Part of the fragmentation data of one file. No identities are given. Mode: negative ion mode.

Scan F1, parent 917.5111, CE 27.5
71.0125; 189 / 75.0074; 58 / 83.0490; 43 / 85.0282; 57 / 87.0076; 57 / 89.0231; 156 / 96.9589; 232 / 101.0232; 159 / 113.0232; 67 / 119.0340; 42 / 125.0232; 54 / 129.0187; 76 / 135.0289; 56 / 174.0158; 60 / 209.1176; 999 / 211.1336; 117 / 227.1286; 156 / 235.0822; 44 / 277.2171; 642 / 278.2206; 40 / 379.1245; 87 / 397.1350; 459 / 415.1452; 108

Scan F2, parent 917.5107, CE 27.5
71.0125; 177 / 75.0073; 51 / 83.0489; 46 / 85.0279; 47 / 87.0074; 49 / 89.0232; 116 / 101.0232; 98 / 113.0232; 52 / 125.0232; 41 / 129.0182; 166 / 135.0291; 59 / 209.1176; 999 / 210.1214; 55 / 227.1283; 111 / 235.0819; 46 / 277.2169; 444 / 379.1247; 76 / 397.1347; 353 / 415.1451; 92

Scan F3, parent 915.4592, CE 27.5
71.0126; 55 / 72.9917; 47 / 75.0074; 204 / 85.0283; 71 / 87.0072; 45 / 89.0232; 42 / 129.0183; 999 / 135.0288; 431 / 277.2169; 85

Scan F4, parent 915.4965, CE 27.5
71.0125; 178 / 87.0077; 45 / 89.0231; 121 / 97.0283; 43 / 101.0230; 131 / 113.0232; 74 / 125.0232; 52 / 169.1231; 58 / 179.0557; 48 / 197.1176; 999 / 235.0818; 44 / 277.2172; 506 / 379.1241; 113 / 397.1346; 410 / 415.1456; 67 / 577.2474; 58 / 595.2603; 63

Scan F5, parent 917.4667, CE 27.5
65.9386; 109 / 71.0127; 262 / 89.0232; 167 / 96.9589; 275 / 101.0232; 139 / 113.0228; 111 / 123.0251; 101 / 125.0228; 118 / 161.0448; 112 / 181.9454; 100 / 200.9032; 98 / 209.1171; 135 / 223.1331; 999 / 227.1283; 123 / 277.2173; 724 / 310.8520; 105 / 379.1243; 181 / 397.1350; 786 / 415.1449; 126 / 603.2680; 220 / 675.3555; 145 / 754.1430; 109 / 881.4897; 119 / 917.4729; 599

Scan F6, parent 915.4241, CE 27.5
243.0294; 80 / 271.0245; 334 / 300.0271; 504 / 301.0344; 124 / 463.0878; 999 / 464.0912; 67

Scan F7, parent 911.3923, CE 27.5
71.0124; 109 / 72.9918; 212 / 88.9868; 56 / 89.0231; 65 / 96.9587; 61 / 101.0230; 58 / 103.0025; 76 / 125.0231; 59 / 137.0234; 53 / 146.0359; 67 / 175.0391; 61 / 183.1384; 60 / 188.0472; 64 / 190.0627; 83 / 209.1177; 307 / 211.1333; 467 / 271.1341; 148 / 283.1351; 112 / 301.1445; 117 / 313.1440; 64 / 315.1597; 335 / 325.1439; 94 / 329.1389; 60 / 333.1693; 76 / 343.1552; 56 / 397.1350; 136 / 821.3927; 85 / 911.3917; 999

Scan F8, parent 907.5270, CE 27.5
71.0124; 169 / 89.0233; 143 / 101.0232; 105 / 113.0231; 88 / 125.0233; 58 / 183.1380; 81 / 211.1333; 999 / 235.0816; 52 / 255.2327; 603 / 379.1234; 114 / 397.1348; 436 / 415.1428; 76 / 591.2642; 65 / 609.2778; 46 / 653.3768; 56

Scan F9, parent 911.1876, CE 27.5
139.0027; 66 / 151.0027; 71 / 165.9898; 59 / 178.9977; 57 / 243.0295; 47 / 255.0297; 75 / 271.0245; 263 / 287.0196; 82 / 299.0194; 96 / 300.0271; 240 / 301.0348; 160 / 316.0221; 329 / 317.0296; 318 / 447.0928; 455 / 463.0877; 999 / 464.0906; 74

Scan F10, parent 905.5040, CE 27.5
71.0125; 449 / 87.0073; 127 / 89.0231; 224 / 96.9587; 127 / 101.0232; 153 / 113.0232; 136 / 116.9275; 603 / 165.0184; 159 / 171.1017; 290 / 185.1175; 133 / 197.1182; 234 / 201.1126; 345 / 202.1166; 162 / 209.1181; 803 / 210.1204; 208 / 225.1501; 137 / 235.0829; 163 / 253.0925; 461 / 277.2177; 268 / 278.2198; 214 / 291.1966; 294 / 293.2120; 214 / 305.1751; 236 / 309.2069; 939 / 341.2333; 999 / 397.1357; 209 / 399.1379; 147 / 905.5038; 872

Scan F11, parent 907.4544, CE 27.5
69.0329; 41 / 71.0125; 193 / 87.0076; 42 / 89.0232; 164 / 101.0232; 157 / 113.0233; 77 / 119.0338; 45 / 125.0233; 60 / 179.0551; 47 / 179.1433; 45 / 183.1384; 87 / 195.1385; 88 / 205.1228; 103 / 211.1333; 999 / 212.1368; 49 / 223.1334; 858 / 224.1365; 43 / 379.1238; 80 / 397.1349; 356 / 415.1457; 84 / 591.2653; 97 / 603.2654; 128 / 609.2762; 115 / 621.2759; 161 / 797.3947; 76 / 815.4069; 86

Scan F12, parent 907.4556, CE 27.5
71.0125; 215 / 87.0075; 42 / 89.0231; 147 / 101.0232; 163 / 113.0233; 87 / 125.0233; 65 / 179.0555; 48 / 183.1383; 95 / 195.1385; 93 / 205.1226; 79 / 209.1173; 48 / 211.1333; 999 / 212.1366; 46 / 223.1334; 797 / 224.1366; 45 / 235.0815; 53 / 307.1913; 78 / 325.2025; 60 / 379.1248; 70 / 397.1347; 324 / 415.1463; 65 / 591.2653; 86 / 603.2654; 151 / 609.2749; 83 / 621.2756; 130 / 797.3965; 89 / 815.4073; 89 / 907.4634; 57

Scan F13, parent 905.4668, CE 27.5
63.0861; 75 / 67.8974; 81 / 71.0126; 438 / 78.9576; 93 / 89.0231; 159 / 96.9591; 102 / 99.0076; 95 / 101.0235; 270 / 113.0229; 180 / 125.0233; 112 / 151.1017; 82 / 171.1012; 275 / 209.1175; 103 / 211.1331; 999 / 225.1124; 129 / 255.2324; 123 / 277.2160; 672 / 281.2496; 192 / 378.9449; 102 / 379.1244; 190 / 393.7342; 76 / 397.1351; 833 / 415.1475; 202 / 468.5257; 97 / 591.2628; 120 / 618.8724; 94 / 675.3624; 102 / 905.4768; 419

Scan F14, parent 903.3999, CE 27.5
71.0126; 64 / 83.0490; 41 / 89.0231; 62 / 101.0233; 45 / 209.1176; 999 / 210.1207; 41 / 227.1284; 264 / 379.1245; 74 / 397.1349; 358 / 415.1459; 78 / 589.2489; 103 / 607.2609; 103 / 903.3969; 176

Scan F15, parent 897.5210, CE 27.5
71.0124; 86 / 87.0073; 49 / 111.0804; 122 / 113.0230; 44 / 169.1223; 54 / 175.0237; 86 / 197.1175; 601 / 199.1333; 44 / 211.1330; 119 / 253.0923; 216 / 263.2019; 42 / 277.2164; 40 / 291.1967; 308 / 293.2117; 43 / 309.2069; 999 / 310.2105; 77 / 545.2955; 50

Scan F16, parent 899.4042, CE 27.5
71.0126; 127 / 73.0283; 66 / 78.9578; 68 / 85.0282; 81 / 89.0233; 118 / 96.9591; 320 / 101.0232; 137 / 113.0234; 69 / 125.0234; 218 / 163.1123; 71 / 175.0238; 117 / 179.0553; 89 / 209.1176; 999 / 211.1331; 156 / 223.1333; 673 / 224.1369; 89 / 227.1286; 255 / 233.1162; 69 / 379.1248; 125 / 397.1363; 465 / 415.1465; 85 / 589.2487; 120 / 603.2670; 146 / 607.2594; 107 / 621.2771; 154 / 813.3875; 151 / 814.3865; 75 / 899.4098; 502

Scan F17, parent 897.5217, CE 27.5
65.0383; 43 / 71.0125; 118 / 85.0283; 43 / 87.0075; 57 / 89.0232; 73 / 96.9589; 43 / 101.0232; 83 / 111.0804; 115 / 115.0028; 71 / 141.0161; 55 / 175.0239; 105 / 197.1177; 338 / 209.1178; 47 / 211.1332; 90 / 221.1176; 81 / 223.1341; 85 / 235.0818; 44 / 253.0923; 218 / 277.2173; 110 / 291.1965; 310 / 293.2121; 106 / 309.2071; 999 / 310.2117; 62 / 397.1342; 82 / 545.2980; 60 / 879.4799; 79

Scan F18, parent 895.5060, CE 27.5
71.0125; 159 / 72.9918; 102 / 75.0075; 80 / 97.0643; 98 / 101.0232; 81 / 111.0803; 230 / 151.1116; 118 / 165.1276; 110 / 169.1222; 107 / 181.1224; 107 / 191.1070; 72 / 197.1174; 902 / 209.1172; 303 / 211.1330; 172 / 227.1282; 173 / 235.0820; 78 / 245.1911; 107 / 253.0928; 241 / 263.2015; 288 / 289.1805; 262 / 291.1962; 277 / 307.1912; 876 / 309.2068; 999 / 310.2104; 79 / 445.2101; 177 / 543.2815; 184 / 737.4136; 99 / 835.4842; 73

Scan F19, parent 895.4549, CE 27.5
71.0125; 77 / 89.0231; 74 / 101.0232; 64 / 113.0233; 46 / 183.1380; 76 / 211.1333; 999 / 212.1367; 52 / 379.1238; 51 / 397.1347; 173 / 591.2654; 110 / 609.2765; 101

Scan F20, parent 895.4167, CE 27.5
71.0125; 881 / 85.0283; 73 / 87.0074; 64 / 89.0231; 163 / 97.0282; 96 / 101.0232; 175 / 109.0648; 161 / 113.0233; 97 / 119.0337; 82 / 125.0231; 83 / 163.1120; 105 / 171.1022; 79 / 181.1225; 60 / 183.1382; 70 / 201.1126; 61 / 207.1019; 357 / 209.1179; 142 / 211.1332; 999 / 212.1364; 65 / 225.1125; 320 / 397.1342; 313 / 401.2325; 56 / 415.1472; 95 / 591.2665; 57 / 609.2731; 56 / 623.2543; 95 / 799.3742; 91 / 817.3868; 169

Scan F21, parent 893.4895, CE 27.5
71.0125; 48 / 101.0232; 41 / 109.0647; 59 / 185.1176; 43 / 209.1177; 90 / 245.1908; 93 / 253.0929; 112 / 289.1808; 999 / 290.1842; 83 / 307.1913; 325

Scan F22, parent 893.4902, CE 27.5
71.0124; 57 / 89.0230; 40 / 97.0645; 55 / 101.0232; 58 / 125.0960; 84 / 137.0958; 44 / 163.1119; 95 / 185.1175; 117 / 191.1431; 99 / 207.1019; 54 / 209.1176; 228 / 225.1126; 52 / 237.1124; 56 / 245.1906; 206 / 253.0924; 147 / 263.2010; 56 / 289.1808; 999 / 290.1841; 70 / 307.1913; 858 / 308.1947; 45

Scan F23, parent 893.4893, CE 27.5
71.0126; 147 / 89.0232; 57 / 97.0281; 45 / 97.0647; 85 / 101.0232; 82 / 113.0229; 43 / 125.0957; 80 / 151.1117; 65 / 163.1120; 86 / 165.1277; 98 / 179.1067; 42 / 181.1219; 70 / 185.1169; 58 / 191.1431; 77 / 209.1175; 385 / 227.1278; 80 / 235.0813; 46 / 245.1905; 199 / 253.0930; 126 / 263.2010; 150 / 289.1807; 743 / 307.1911; 999 / 308.1938; 48 / 445.2076; 97 / 525.2699; 42 / 543.2816; 104

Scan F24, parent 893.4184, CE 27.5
109.0283; 86 / 123.0077; 42 / 123.0440; 45 / 125.0233; 660 / 137.0233; 72 / 151.0390; 49 / 166.9980; 40 / 169.0133; 999 / 193.0135; 40 / 203.0704; 50 / 245.0814; 73 / 271.0610; 61 / 289.0716; 391 / 441.0821; 578 / 442.0872; 41

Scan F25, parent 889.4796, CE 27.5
71.0125; 188 / 85.0281; 53 / 87.0073; 55 / 89.0231; 139 / 101.0231; 142 / 113.0233; 69 / 125.0232; 71 / 171.1017; 999 / 179.0551; 40 / 235.0817; 68 / 277.2170; 723 / 278.2198; 45 / 379.1238; 164 / 397.1346; 460 / 415.1450; 91

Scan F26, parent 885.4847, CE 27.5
61.9870; 882 / 71.0125; 234 / 85.0283; 56 / 89.0231; 172 / 97.0284; 45 / 101.0232; 136 / 113.0231; 90 / 125.0230; 47 / 165.1280; 58 / 183.1382; 470 / 209.1173; 87 / 227.1283; 89 / 277.2170; 548 / 278.2201; 46 / 397.1347; 162 / 415.1470; 45 / 885.4849; 999

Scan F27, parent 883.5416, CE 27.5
61.9870; 999 / 171.1019; 52 / 253.0925; 46 / 277.2169; 155 / 327.2173; 160

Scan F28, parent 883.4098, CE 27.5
61.9869; 220 / 70.0144; 89 / 70.0185; 130 / 71.0125; 268 / 89.0232; 120 / 96.9589; 544 / 101.0232; 106 / 113.0232; 88 / 119.0340; 59 / 125.0231; 155 / 171.1017; 58 / 195.1385; 102 / 205.1227; 57 / 209.1171; 95 / 211.1333; 999 / 223.1334; 621 / 291.1973; 74 / 341.2317; 73 / 379.1255; 63 / 397.1345; 290 / 415.1457; 87 / 591.2643; 143 / 603.2638; 142 / 609.2768; 133 / 621.2750; 158 / 797.3948; 67 / 815.4061; 171 / 883.4075; 631

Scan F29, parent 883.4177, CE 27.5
71.0125; 999 / 83.0489; 67 / 85.0281; 61 / 89.0231; 188 / 97.0284; 63 / 99.0075; 46 / 101.0232; 138 / 109.0647; 129 / 113.0236; 85 / 125.0231; 75 / 163.1120; 106 / 171.1016; 155 / 179.0549; 43 / 181.1229; 70 / 201.1133; 85 / 207.1019; 367 / 209.1176; 876 / 210.1211; 56 / 223.0967; 62 / 225.1125; 342 / 227.1279; 106 / 243.1229; 57 / 397.1349; 195 / 415.1450; 86 / 623.2545; 56 / 833.3764; 67 / 851.3929; 52 / 883.4170; 71

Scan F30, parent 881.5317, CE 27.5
61.9871; 234 / 71.0125; 177 / 78.9577; 924 / 80.9637; 106 / 85.0283; 96 / 89.0230; 100 / 96.9684; 185 / 125.0960; 99 / 152.9948; 183 / 153.0911; 130 / 171.1016; 481 / 185.1173; 82 / 197.1171; 105 / 209.1174; 588 / 211.1339; 206 / 223.1335; 127 / 229.1449; 148 / 241.0111; 489 / 253.0919; 142 / 255.2324; 432 / 277.2170; 999 / 278.2206; 81 / 289.1808; 184 / 307.1912; 823 / 325.2024; 417 / 327.2175; 269 / 543.2816; 289 / 803.4924; 248

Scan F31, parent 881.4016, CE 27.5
69.0333; 69 / 71.0125; 217 / 75.0076; 49 / 83.0490; 68 / 85.0285; 62 / 87.0075; 65 / 89.0232; 158 / 97.0283; 42 / 101.0233; 140 / 113.0233; 68 / 115.0025; 66 / 125.0232; 44 / 151.1122; 52 / 161.0961; 45 / 163.1122; 77 / 171.1017; 45 / 175.0240; 81 / 179.1068; 81 / 197.1176; 604 / 209.1177; 999 / 210.1207; 46 / 227.1285; 86 / 241.1073; 48 / 397.1364; 53 / 731.3480; 66 / 849.3758; 787 / 850.3803; 138 / 881.4040; 340

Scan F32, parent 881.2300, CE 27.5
125.0232; 40 / 227.0347; 45 / 241.0502; 435 / 255.0297; 62 / 269.0453; 249 / 270.0511; 51 / 289.0716; 167 / 298.0481; 525 / 299.0557; 455 / 435.1075; 45 / 445.1137; 999 / 446.1173; 96

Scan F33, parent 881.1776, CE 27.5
151.0027; 64 / 227.0343; 40 / 243.0294; 71 / 255.0295; 203 / 271.0246; 403 / 300.0273; 815 / 301.0343; 203 / 433.0772; 999 / 434.0801; 84 / 447.1010; 68

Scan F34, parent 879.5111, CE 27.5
71.0125; 72 / 89.0233; 48 / 101.0232; 61 / 191.1431; 50 / 195.1382; 75 / 209.1179; 83 / 223.1338; 55 / 245.1913; 84 / 253.0925; 226 / 275.2019; 71 / 289.1809; 497 / 293.2122; 999 / 294.2158; 74 / 307.1913; 429

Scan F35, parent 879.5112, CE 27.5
71.0124; 371 / 85.0282; 95 / 87.0075; 105 / 89.0232; 259 / 97.0282; 109 / 99.0076; 107 / 101.0231; 250 / 113.0230; 110 / 125.0962; 94 / 171.1018; 505 / 195.1379; 112 / 201.1129; 107 / 207.1020; 286 / 209.1180; 105 / 225.1128; 558 / 235.0817; 95 / 243.1232; 101 / 245.1912; 93 / 253.0930; 274 / 255.2326; 779 / 289.1810; 581 / 291.1963; 274 / 293.2121; 999 / 307.1913; 428 / 309.2070; 125 / 379.1244; 143 / 397.1346; 404 / 861.4867; 359

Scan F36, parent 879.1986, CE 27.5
243.0295; 56 / 255.0294; 173 / 271.0246; 173 / 272.0320; 46 / 285.0410; 45 / 300.0271; 282 / 301.0349; 306 / 431.0984; 48 / 447.0930; 999 / 448.0962; 92

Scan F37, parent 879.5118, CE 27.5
61.9870; 105 / 71.0125; 182 / 78.9577; 73 / 89.0231; 48 / 97.0646; 58 / 101.0232; 93 / 113.0230; 43 / 165.1275; 44 / 171.1019; 49 / 181.1227; 40 / 195.1382; 90 / 209.1176; 167 / 223.1332; 71 / 227.1282; 72 / 235.0816; 41 / 245.1906; 45 / 253.0934; 122 / 255.2328; 83 / 263.2013; 116 / 277.2171; 53 / 289.1802; 135 / 293.2121; 999 / 294.2156; 54 / 307.1912; 419 / 445.2058; 69 / 543.2808; 103 / 819.4943; 49

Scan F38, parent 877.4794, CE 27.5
69.0332; 58 / 71.0125; 184 / 73.0280; 23 / 83.0125; 24 / 85.0282; 42 / 87.0075; 27 / 89.0231; 112 / 97.0281; 25 / 101.0232; 122 / 113.0231; 45 / 119.0340; 29 / 125.0232; 30 / 151.1114; 27 / 161.0963; 37 / 179.1065; 66 / 197.1175; 406 / 241.1065; 32 / 255.2325; 550 / 256.2365; 35 / 397.1358; 41 / 877.4796; 999

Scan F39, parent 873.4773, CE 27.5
71.0126; 84 / 78.9577; 57 / 88.9866; 66 / 96.9590; 63 / 101.0231; 85 / 113.0226; 45 / 116.9275; 137 / 197.1180; 132 / 211.1331; 80 / 235.0809; 49 / 253.0925; 141 / 291.1973; 240 / 293.2113; 67 / 309.2067; 999 / 310.2109; 85 / 401.0297; 41 / 545.2980; 136 / 837.4990; 178 / 873.4808; 245

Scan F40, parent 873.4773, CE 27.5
71.0126; 84 / 78.9577; 57 / 88.9866; 66 / 96.9590; 63 / 101.0231; 85 / 113.0226; 45 / 116.9275; 137 / 197.1180; 132 / 211.1331; 80 / 235.0809; 49 / 253.0925; 141 / 291.1973; 240 / 293.2113; 67 / 309.2067; 999 / 310.2109; 85 / 401.0297; 41 / 545.2980; 136 / 837.4990; 178 / 873.4808; 245

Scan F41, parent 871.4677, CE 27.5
61.9869; 19 / 69.0331; 23 / 71.0125; 189 / 73.0280; 33 / 83.0124; 31 / 85.0281; 50 / 87.0073; 42 / 89.0231; 176 / 97.0280; 25 / 97.0643; 48 / 101.0231; 105 / 113.0231; 60 / 116.9273; 38 / 119.0340; 33 / 125.0231; 37 / 151.1118; 139 / 169.1225; 455 / 171.1016; 21 / 195.1014; 27 / 211.1331; 51 / 212.1372; 33 / 213.1119; 75 / 221.0654; 29 / 277.2171; 386 / 278.2200; 49 / 397.1345; 76 / 593.2360; 20 / 871.4697; 999

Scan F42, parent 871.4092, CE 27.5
71.0125; 219 / 72.9918; 63 / 82.9529; 71 / 89.0231; 130 / 96.9589; 631 / 101.0231; 124 / 113.0232; 78 / 116.9275; 58 / 119.0338; 59 / 125.0232; 68 / 171.1017; 139 / 183.1388; 93 / 197.1175; 73 / 199.0969; 93 / 209.1177; 250 / 211.1333; 999 / 227.1282; 64 / 235.0818; 76 / 253.0929; 91 / 291.1976; 120 / 309.2066; 232 / 343.2115; 136 / 397.1344; 284 / 415.1447; 65 / 591.2639; 178 / 609.2736; 92 / 803.4077; 84 / 871.4113; 336

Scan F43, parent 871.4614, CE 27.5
61.9869; 344 / 65.0047; 255 / 71.0126; 500 / 78.9576; 346 / 80.9639; 260 / 89.0233; 618 / 96.9588; 284 / 116.9277; 417 / 185.1185; 320 / 197.1169; 402 / 209.1176; 991 / 211.1337; 986 / 212.1360; 330 / 213.1118; 259 / 241.7912; 273 / 277.2174; 789 / 278.2191; 327 / 281.2461; 327 / 287.0831; 251 / 291.1972; 415 / 307.1917; 631 / 309.2078; 999 / 351.2027; 252 / 397.1326; 619 / 776.8095; 275

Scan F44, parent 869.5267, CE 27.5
71.0125; 64 / 89.0231; 51 / 96.9589; 298 / 97.0646; 80 / 101.0232; 56 / 111.0804; 64 / 116.9274; 119 / 171.1017; 137 / 193.1227; 110 / 197.1176; 320 / 211.1331; 117 / 225.1490; 160 / 243.1597; 68 / 253.0925; 318 / 291.1966; 197 / 309.2069; 693 / 310.2103; 43 / 341.2330; 999 / 342.2363; 73 / 577.3218; 44 / 633.4357; 62

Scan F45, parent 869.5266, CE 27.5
71.0125; 74 / 89.0231; 53 / 96.9588; 228 / 97.0646; 90 / 101.0232; 54 / 171.1017; 146 / 193.1226; 120 / 197.1175; 201 / 211.1333; 94 / 225.1489; 168 / 243.1594; 66 / 253.0925; 272 / 291.1964; 269 / 309.2068; 622 / 310.2106; 41 / 341.2328; 999 / 342.2363; 75 / 633.4368; 54

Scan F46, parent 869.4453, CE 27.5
61.9869; 73 / 71.0126; 196 / 78.9578; 55 / 80.9639; 82 / 83.0126; 42 / 85.0284; 45 / 87.0077; 45 / 89.0233; 150 / 96.9589; 62 / 101.0234; 158 / 113.0231; 87 / 119.0340; 65 / 125.0236; 85 / 143.0335; 43 / 145.0503; 47 / 179.0553; 52 / 183.1381; 55 / 209.1182; 221 / 211.1332; 999 / 225.0077; 46 / 235.0821; 72 / 277.2169; 477 / 279.2324; 123 / 289.1818; 84 / 307.1916; 70 / 379.1242; 116 / 397.1349; 413 / 415.1445; 117

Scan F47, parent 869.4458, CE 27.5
71.0125; 275 / 78.9579; 74 / 85.0281; 66 / 89.0231; 206 / 96.9587; 273 / 101.0235; 200 / 113.0229; 97 / 116.9273; 279 / 119.0339; 76 / 125.0237; 102 / 171.1018; 100 / 209.1172; 429 / 210.1222; 194 / 211.1337; 999 / 235.0822; 71 / 253.0923; 117 / 277.2169; 649 / 278.2207; 153 / 289.1814; 560 / 291.1960; 80 / 307.1913; 286 / 309.2084; 88 / 343.2474; 70 / 379.1236; 111 / 397.1351; 454 / 398.1366; 64 / 415.1471; 98 / 525.2702; 73

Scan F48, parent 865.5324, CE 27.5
61.9870; 44 / 71.0124; 95 / 78.9846; 62 / 79.9560; 149 / 80.9639; 615 / 94.9796; 126 / 97.0282; 50 / 101.0231; 43 / 122.9747; 46 / 125.0236; 45 / 134.9744; 54 / 148.9902; 53 / 164.9856; 117 / 225.0065; 226 / 235.0815; 91 / 253.0927; 137 / 277.2169; 999 / 278.2206; 66 / 291.1963; 292 / 309.2065; 567

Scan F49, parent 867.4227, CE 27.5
71.0125; 92 / 83.0489; 55 / 89.0231; 82 / 101.0232; 67 / 163.1118; 52 / 209.1176; 999 / 210.1209; 52 / 227.1283; 153 / 397.1346; 209 / 415.1450; 51

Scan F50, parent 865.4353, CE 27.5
71.0125; 502 / 78.9576; 151 / 85.0281; 129 / 87.0072; 125 / 89.0232; 307 / 96.9586; 146 / 101.0234; 295 / 113.0233; 275 / 125.0232; 155 / 141.0161; 444 / 171.1016; 999 / 179.0550; 142 / 209.1179; 820 / 210.1209; 507 / 228.1334; 112 / 235.0822; 112 / 253.0932; 142 / 255.2318; 431 / 256.2360; 234 / 277.2176; 777 / 309.2060; 151 / 379.1244; 196 / 397.1346; 904 / 398.1385; 275 / 399.1412; 138 / 415.1457; 113 / 545.3223; 101 / 865.4399; 551

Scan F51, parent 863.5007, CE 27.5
71.0125; 229 / 73.0280; 37 / 85.0281; 56 / 89.0232; 170 / 97.0282; 33 / 101.0232; 138 / 113.0233; 87 / 119.0340; 47 / 125.0232; 44 / 165.1277; 70 / 183.1382; 542 / 209.1181; 31 / 227.1282; 34 / 235.0816; 31 / 255.2326; 727 / 256.2369; 42 / 397.1351; 127 / 863.5002; 999

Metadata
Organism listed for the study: Cheniella glauca
Acquired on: Q Exactive
Study: Reference metabolome of Cheniella glauca, several tissues, redundant spectra removed
